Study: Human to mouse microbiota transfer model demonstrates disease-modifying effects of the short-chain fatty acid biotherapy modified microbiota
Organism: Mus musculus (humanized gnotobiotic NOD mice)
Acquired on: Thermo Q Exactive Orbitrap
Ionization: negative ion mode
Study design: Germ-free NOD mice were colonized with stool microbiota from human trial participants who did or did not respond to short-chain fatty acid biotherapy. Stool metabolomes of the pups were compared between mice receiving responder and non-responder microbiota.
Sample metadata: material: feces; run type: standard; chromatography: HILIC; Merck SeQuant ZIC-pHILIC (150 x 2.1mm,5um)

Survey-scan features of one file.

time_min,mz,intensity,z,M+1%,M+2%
7.03,105.0556,1.0e5,-,-,-
7.05,186.1136,1.3e5,-,-,-
7.05,331.0723,5.9e4,-,-,-
7.06,309.0876,5.1e4,-,-,-
7.10,113.0244,3.4e4,-,-,-
7.11,145.0869,4.6e4,-,-,-
7.11,116.0505,4.1e4,-,-,-
7.11,327.0775,3.6e4,-,-,-
7.14,220.0615,1.1e5,1,14,-
7.21,444.1085,3.8e4,1,42,-
7.21,334.0767,3.4e4,-,-,-
7.22,379.8811,5.8e4,-,-,-
7.22,284.0925,5.0e4,-,-,-
7.22,185.9633,3.7e4,-,-,-
7.24,250.0945,1.5e5,-,-,-
7.26,476.1346,1.1e5,-,-,-
7.26,135.0505,6.9e4,-,-,-
7.26,142.9172,4.3e4,-,-,-
7.26,283.0875,3.6e4,-,-,-
7.27,239.0310,8.0e4,-,-,-
7.29,169.0142,5.7e4,-,-,-
7.29,179.0349,5.2e4,-,-,-
7.29,577.3274,4.5e4,-,-,-
7.32,159.0298,1.5e5,-,-,-
7.32,590.8130,3.4e4,-,-,-
7.34,311.8921,4.9e4,-,-,-
7.34,228.9566,4.2e4,-,-,-
7.35,202.0509,1.0e5,1,21,-
7.43,612.7957,1.6e5,1,11,-
7.43,824.7233,7.9e4,-,-,-
7.45,214.0357,1.7e5,-,-,-
7.47,301.0719,8.1e4,-,-,-
7.47,408.8544,7.3e4,-,-,-
7.48,367.8812,1.2e5,-,-,-
7.48,458.8288,4.1e4,-,-,-
7.48,170.0458,3.4e4,-,-,-
7.50,347.8856,1.6e5,-,-,-
7.50,101.9808,1.1e5,-,-,-
7.50,355.8727,7.0e4,-,-,-
7.50,364.8734,4.9e4,-,-,-
7.51,405.8460,3.7e4,-,-,-
7.53,147.0663,1.0e5,-,-,-
7.54,298.1897,9.9e4,-,-,-
7.54,344.8774,7.9e4,-,-,-
7.54,139.0073,5.2e4,-,-,-
7.54,410.8248,3.8e4,-,-,-
7.56,462.8684,4.4e4,-,-,-
7.58,165.0822,8.6e4,-,-,-
7.58,597.3860,7.1e4,-,-,-
7.58,186.0561,4.1e4,-,-,-
7.59,291.8952,9.3e4,-,-,-
7.59,352.8639,7.1e4,-,-,-
7.61,90.9712,1.9e5,-,-,-
7.61,417.8560,4.9e4,-,-,-
7.61,343.9267,3.4e4,-,-,-
7.62,484.8500,1.5e5,-,-,-
7.62,238.9130,4.9e4,-,-,-
7.62,250.9397,4.8e4,-,-,-
7.62,200.0315,3.4e4,-,-,-
7.62,99.0200,3.4e4,-,-,-
7.64,394.8507,1.2e5,-,-,-
7.64,167.9317,6.9e4,-,-,-
7.64,246.8976,5.7e4,-,-,-
7.64,606.7824,5.1e4,-,-,-
7.64,452.8980,4.5e4,-,-,-
7.64,107.0363,4.5e4,-,-,-
7.64,540.8145,4.1e4,-,-,-
7.64,144.0664,3.5e4,-,-,-
7.64,185.0453,3.4e4,-,-,-
7.65,562.7972,5.7e4,-,-,-
7.65,298.6916,5.3e4,-,-,-
7.65,363.9240,5.1e4,-,-,-
7.65,140.9193,4.8e4,-,-,-
7.65,134.9731,4.2e4,-,-,-
7.65,396.9087,3.3e4,-,-,-
7.67,183.0659,9.8e4,-,-,-
7.67,143.0349,8.1e4,-,-,-
7.67,188.0344,8.0e4,-,-,-
7.67,399.9166,6.3e4,-,-,-
7.67,213.0124,4.6e4,-,-,-
7.67,454.9316,4.3e4,-,-,-
7.67,419.9128,3.5e4,-,-,-
7.69,293.0020,1.8e5,-,-,-
7.69,145.9706,8.9e4,-,-,-
7.69,346.9344,8.0e4,-,-,-
7.69,366.9305,7.1e4,-,-,-
7.69,203.0116,5.1e4,-,-,-
7.69,331.1181,4.9e4,-,-,-
7.69,376.9838,3.5e4,-,-,-
7.70,414.9394,4.5e4,-,-,-
7.70,308.9755,4.2e4,-,-,-
7.72,504.9301,1.7e5,-,-,-
7.72,398.9656,1.7e5,-,-,-
7.72,328.8781,1.5e5,-,-,-
7.72,172.9578,1.1e5,-,-,-
7.72,180.0666,8.9e4,-,-,-
7.72,610.8927,6.9e4,-,-,-
7.72,122.0149,6.3e4,-,-,-
7.72,520.9032,5.4e4,-,-,-
7.72,246.9422,3.5e4,-,-,-
7.73,168.9992,2.1e5,-,-,-
7.73,165.0743,2.1e5,-,-,-
7.73,227.0301,2.0e5,-,-,-
7.73,332.9944,1.1e5,-,-,-
7.73,211.0613,1.0e5,-,-,-
7.73,589.9094,4.7e4,-,-,-
7.73,295.9069,4.6e4,-,-,-
7.73,182.9235,3.7e4,-,-,-
7.73,147.0450,3.6e4,-,-,-
7.73,272.0185,3.4e4,-,-,-
7.75,438.9585,1.4e5,-,-,-
7.75,136.8627,7.0e4,-,-,-
7.75,544.9216,5.3e4,-,-,-
7.75,229.9352,4.9e4,-,-,-
7.75,462.8683,3.9e4,-,-,-
7.75,119.0456,3.7e4,-,-,-
7.75,188.9480,3.5e4,-,-,-
7.75,230.9361,3.4e4,-,-,-
7.75,158.9439,3.4e4,-,-,-
7.76,262.9072,1.1e5,-,-,-
7.76,440.8866,7.8e4,-,-,-
7.76,290.0294,7.5e4,-,-,-
7.76,306.8970,4.5e4,-,-,-
7.76,165.0012,4.5e4,-,-,-
7.76,233.1030,4.0e4,-,-,-
7.78,546.8231,1.2e5,-,-,-
7.78,430.9215,4.6e4,-,-,-
7.78,107.0501,3.3e4,-,-,-
7.79,314.1034,1.3e5,-,-,-
7.79,434.8433,7.3e4,-,-,-
7.83,122.0172,5.4e4,-,-,-
7.83,393.2002,4.9e4,-,-,-
7.84,111.0133,7.8e4,-,-,-
7.84,150.0559,5.5e4,-,-,-
7.84,672.9039,4.7e4,-,-,-
7.84,415.1123,4.3e4,-,-,-
7.86,544.9596,1.4e5,-,-,-
7.86,628.9409,5.0e4,-,-,-
7.86,269.2485,3.8e4,-,-,-
7.87,650.9239,1.1e5,-,-,-
7.87,236.0561,6.5e4,-,-,-
7.87,393.1304,3.8e4,-,-,-
7.87,297.2433,3.7e4,-,-,-
7.89,666.8943,4.7e4,-,-,-
7.89,102.9898,3.8e4,-,-,-
7.89,183.0296,3.3e4,-,-,-
7.89,544.0569,3.3e4,-,-,-
7.90,90.9712,2.1e5,-,-,-
7.90,566.9415,1.6e5,-,-,-
7.90,95.0138,1.0e5,-,-,-
7.90,227.1048,9.1e4,-,-,-
7.90,122.0403,8.8e4,-,-,-
7.90,170.9967,7.6e4,-,-,-
7.90,133.9916,6.4e4,-,-,-
7.90,582.9144,5.6e4,-,-,-
7.90,816.9949,4.6e4,-,-,-
7.90,699.4752,4.0e4,-,-,-
7.90,232.0615,4.0e4,-,-,-
7.90,516.9420,3.7e4,-,-,-
7.92,139.0032,2.2e5,-,-,-
7.92,111.0046,1.8e5,-,-,-
7.92,500.9684,1.5e5,-,-,-
7.92,399.1040,1.0e5,-,-,-
7.92,305.0157,5.4e4,-,-,-
7.92,122.0080,5.4e4,-,-,-
7.92,773.0304,5.2e4,-,-,-
7.92,606.9619,4.7e4,-,-,-
7.92,705.0207,3.9e4,-,-,-
7.92,238.9659,3.9e4,-,-,-
7.92,188.9307,3.7e4,-,-,-
7.94,416.1102,8.8e4,-,-,-
7.94,265.0244,6.9e4,-,-,-
7.94,733.0148,5.7e4,-,-,-
7.94,566.1002,5.6e4,-,-,-
7.94,314.0290,4.8e4,-,-,-
7.94,584.9504,4.5e4,-,-,-
7.94,726.9991,3.9e4,-,-,-
7.94,123.0214,3.8e4,-,-,-
7.95,113.0355,2.2e5,-,-,-
7.95,111.0304,1.9e5,-,-,-
7.95,250.0524,1.9e5,-,-,-
7.95,438.9957,1.9e5,1,23,-
7.95,605.0695,1.6e5,-,-,-
7.95,476.9506,1.1e5,-,-,-
7.95,227.0296,9.9e4,-,-,-
7.95,283.0247,9.1e4,-,-,-
7.95,711.0313,9.0e4,-,-,-
7.95,560.9288,8.9e4,-,-,-
7.95,227.1108,8.0e4,-,-,-
7.95,500.1082,5.3e4,-,-,-
7.95,227.0971,4.9e4,-,-,-
7.95,120.0454,4.7e4,-,-,-
7.95,249.1494,4.2e4,-,-,-
7.95,396.0086,3.6e4,-,-,-
7.97,522.9773,9.7e4,-,-,-
7.97,521.2496,9.4e4,-,-,-
7.97,627.0507,7.1e4,-,-,-
7.97,285.0258,6.7e4,-,-,-
7.97,515.0750,5.9e4,-,-,-
7.97,271.0326,4.9e4,-,-,-
7.97,583.0867,4.9e4,-,-,-
7.97,309.0100,4.1e4,-,-,-
7.97,494.9522,3.8e4,-,-,-
7.97,465.1976,3.7e4,-,-,-
7.97,267.0453,3.6e4,-,-,-
7.97,248.9731,3.5e4,-,-,-
7.98,308.9912,2.1e5,-,-,-
7.98,438.1544,1.8e5,-,-,-
7.98,346.9845,1.5e5,-,-,-
7.98,219.0383,1.4e5,-,-,-
7.98,521.0866,1.4e5,-,-,-
7.98,136.0403,1.3e5,-,-,-
7.98,689.0502,8.8e4,-,-,-
7.98,288.0837,7.0e4,-,-,-
7.98,377.0205,5.5e4,-,-,-
7.98,645.0867,4.8e4,-,-,-
7.98,538.9482,4.7e4,-,-,-
7.98,171.0299,4.1e4,-,-,-
7.98,172.9942,3.9e4,-,-,-
7.98,452.9491,3.8e4,-,-,-
7.98,307.0085,3.8e4,-,-,-
7.98,460.1364,3.7e4,-,-,-
7.98,94.0296,3.6e4,-,-,-
7.98,492.1204,3.5e4,-,-,-
8.00,499.1059,2.2e5,-,-,-
8.00,306.9931,2.2e5,-,-,-
8.00,157.0868,5.3e4,-,-,-
8.00,561.1052,5.2e4,-,-,-
8.00,388.9883,4.9e4,-,-,-
8.00,606.0707,4.5e4,-,-,-
8.00,152.0715,3.8e4,-,-,-
8.00,373.2235,3.4e4,-,-,-
8.01,201.0280,1.9e5,-,-,-
8.01,290.0485,1.4e5,-,-,-
8.01,370.9870,9.6e4,-,-,-
8.01,124.0015,7.2e4,-,-,-
8.01,111.0503,3.8e4,-,-,-
8.01,311.0685,3.7e4,-,-,-
8.03,491.1181,1.2e5,-,-,-
8.03,289.0679,9.0e4,-,-,-
8.03,356.0169,8.3e4,-,-,-
8.03,397.1724,7.3e4,-,-,-
8.03,327.0236,5.7e4,-,-,-
8.03,107.9341,5.5e4,-,-,-
8.03,226.1085,5.4e4,-,-,-
8.03,667.0691,3.7e4,-,-,-
8.04,348.9968,7.4e4,-,-,-
8.04,334.0344,6.4e4,-,-,-
8.04,410.9792,5.1e4,-,-,-
8.04,108.0454,4.5e4,-,-,-
8.04,376.9954,4.3e4,-,-,-
8.04,156.0665,4.2e4,-,-,-
8.04,417.0140,3.5e4,-,-,-
8.04,110.9905,3.5e4,-,-,-
8.04,439.1577,3.3e4,-,-,-
8.06,111.0327,2.2e5,-,-,-
8.06,231.0386,8.1e4,-,-,-
8.06,227.0368,7.1e4,-,-,-
8.06,227.1041,6.6e4,-,-,-
8.06,390.0970,6.4e4,-,-,-
8.06,101.0243,3.7e4,-,-,-
8.06,311.0103,3.7e4,-,-,-
8.06,103.0148,3.5e4,-,-,-
8.06,279.2330,3.3e4,-,-,-
8.06,395.0306,3.3e4,-,-,-
8.08,111.0048,2.2e5,-,-,-
8.08,204.0289,5.1e4,-,-,-
8.08,212.0751,3.6e4,-,-,-
8.08,173.0820,3.4e4,-,-,-
8.09,666.8936,3.9e4,-,-,-
8.09,85.0294,3.6e4,-,-,-
8.09,172.0977,3.6e4,-,-,-
8.12,454.1230,1.2e5,-,-,-
8.12,111.0135,1.1e5,-,-,-
8.12,498.0867,1.1e5,-,-,-
8.12,393.2002,4.1e4,-,-,-
8.12,127.0764,3.4e4,-,-,-
8.14,476.1050,1.7e5,-,-,-
8.14,582.0677,8.0e4,-,-,-
8.14,604.0498,7.1e4,-,-,-
8.14,150.0277,5.0e4,-,-,-
8.14,97.9963,4.5e4,-,-,-
8.14,598.0385,3.6e4,-,-,-
8.14,115.0035,3.4e4,-,-,-
8.15,161.0454,2.0e5,-,-,-
8.15,432.1408,1.7e5,1,29,-
8.15,373.0084,4.9e4,-,-,-
8.15,688.0292,4.6e4,-,-,-
8.15,135.9709,4.3e4,-,-,-
8.15,201.0770,4.1e4,-,-,-
8.17,204.0356,1.1e5,-,-,-
8.17,415.0916,4.6e4,-,-,-
8.17,144.0666,3.2e4,-,-,-
8.19,204.0865,1.7e5,-,-,-
8.19,107.0362,6.2e4,-,-,-
8.20,204.0405,1.1e5,-,-,-
8.20,310.0310,5.6e4,-,-,-
8.20,393.1099,4.0e4,-,-,-
8.20,146.0247,3.7e4,-,-,-
8.22,266.0423,1.9e5,-,-,-
8.22,288.0491,1.4e5,-,-,-
8.22,431.1220,7.7e4,-,-,-
8.22,242.0225,7.3e4,-,-,-
8.22,493.9433,5.8e4,-,-,-
8.22,621.0408,5.6e4,-,-,-
8.22,478.9726,3.7e4,-,-,-
8.23,713.4733,1.5e5,1,55,-
8.23,581.0495,1.0e5,-,-,-
8.23,347.9862,8.8e4,-,-,-
8.23,475.0853,8.4e4,-,-,-
8.23,537.2871,7.9e4,-,-,-
8.23,387.9790,7.3e4,-,-,-
8.23,453.1040,6.0e4,-,-,-
8.23,227.1286,5.0e4,-,-,-
8.23,282.0150,4.8e4,-,-,-
8.23,761.4708,4.2e4,-,-,-
8.23,211.1612,3.7e4,-,-,-
8.23,599.9076,3.3e4,-,-,-
8.25,415.1547,8.3e4,-,-,-
8.25,411.9974,6.0e4,-,-,-
8.25,559.0675,6.0e4,-,-,-
8.25,687.0139,5.6e4,-,-,-
8.25,537.9255,5.5e4,-,-,-
8.25,749.0128,4.7e4,-,-,-
8.25,404.9910,4.1e4,-,-,-
8.25,509.5124,3.7e4,-,-,-
8.26,212.1574,1.2e5,-,-,-
8.26,415.9949,8.3e4,-,-,-
8.26,742.4985,4.7e4,-,-,-
8.26,189.0390,4.7e4,-,-,-
8.26,365.9883,4.0e4,-,-,-
8.26,532.2569,3.9e4,-,-,-
8.28,90.9712,2.3e5,-,-,-
8.28,471.9518,5.4e4,-,-,-
8.28,499.9777,4.0e4,-,-,-
8.28,363.4323,3.7e4,-,-,-
8.28,454.9631,3.5e4,-,-,-
8.30,477.9693,2.1e5,-,-,-
8.30,533.2529,9.2e4,-,-,-
8.30,559.9149,5.5e4,-,-,-
8.30,457.9729,5.5e4,-,-,-
8.30,431.9627,4.7e4,-,-,-
8.30,227.0532,3.8e4,-,-,-
8.30,605.9415,3.8e4,-,-,-
8.31,531.2547,1.0e5,-,-,-
8.31,453.9502,7.3e4,-,-,-
8.31,665.0316,3.9e4,-,-,-
8.31,204.0248,3.6e4,-,-,-
8.33,583.9293,7.6e4,-,-,-
8.33,627.9230,6.0e4,-,-,-
8.33,490.9588,5.1e4,-,-,-
8.33,374.4271,4.2e4,-,-,-
8.33,427.4090,4.1e4,-,-,-
8.33,643.8921,4.1e4,-,-,-
8.33,330.4464,3.9e4,-,-,-
8.33,434.9682,3.9e4,-,-,-
8.34,386.4364,9.7e4,-,-,-
8.34,521.9585,4.9e4,-,-,-
8.36,366.4401,9.6e4,-,-,-
8.36,419.4223,6.2e4,-,-,-
8.36,472.4039,4.8e4,-,-,-
8.36,439.4183,4.6e4,-,-,-
8.36,383.4299,4.3e4,-,-,-
8.38,649.9047,6.8e4,-,-,-
8.38,333.4545,6.5e4,-,-,-
8.38,416.4145,5.4e4,-,-,-
8.42,163.0401,4.7e4,-,-,-
8.45,313.9097,3.5e4,-,-,-
8.55,110.9961,4.3e4,-,-,-
8.55,100.9979,3.8e4,-,-,-
8.55,121.0406,3.5e4,-,-,-
8.58,160.0403,2.1e5,-,-,-
8.58,356.9039,1.1e5,-,-,-
8.58,373.8843,4.0e4,-,-,-
8.58,392.8549,3.9e4,-,-,-
8.58,134.9731,3.7e4,-,-,-
8.60,220.0252,9.2e4,-,-,-
8.60,228.0665,4.8e4,-,-,-
8.60,503.8235,4.0e4,-,-,-
8.60,505.9903,3.8e4,-,-,-
8.60,341.8692,3.6e4,-,-,-
8.61,87.0450,5.6e4,-,-,-
8.61,611.9542,4.6e4,-,-,-
8.61,146.9795,3.6e4,-,-,-
8.61,406.8704,3.3e4,-,-,-
8.63,562.7963,8.5e4,-,-,-
8.63,220.1789,6.3e4,-,-,-
8.63,177.0406,4.8e4,-,-,-
8.63,156.0275,4.3e4,-,-,-
8.63,564.7937,4.0e4,-,-,-
8.64,157.0140,7.3e4,-,-,-
8.64,350.0508,5.0e4,-,-,-
8.64,516.7901,4.8e4,-,-,-
8.64,622.7541,3.9e4,-,-,-
8.64,556.7952,3.7e4,-,-,-
8.66,175.0008,1.5e5,-,-,-
8.66,420.1151,1.2e5,1,41,-
8.66,250.0366,9.2e4,-,-,-
8.66,533.1853,8.5e4,-,-,-
8.66,353.8885,4.7e4,-,-,-
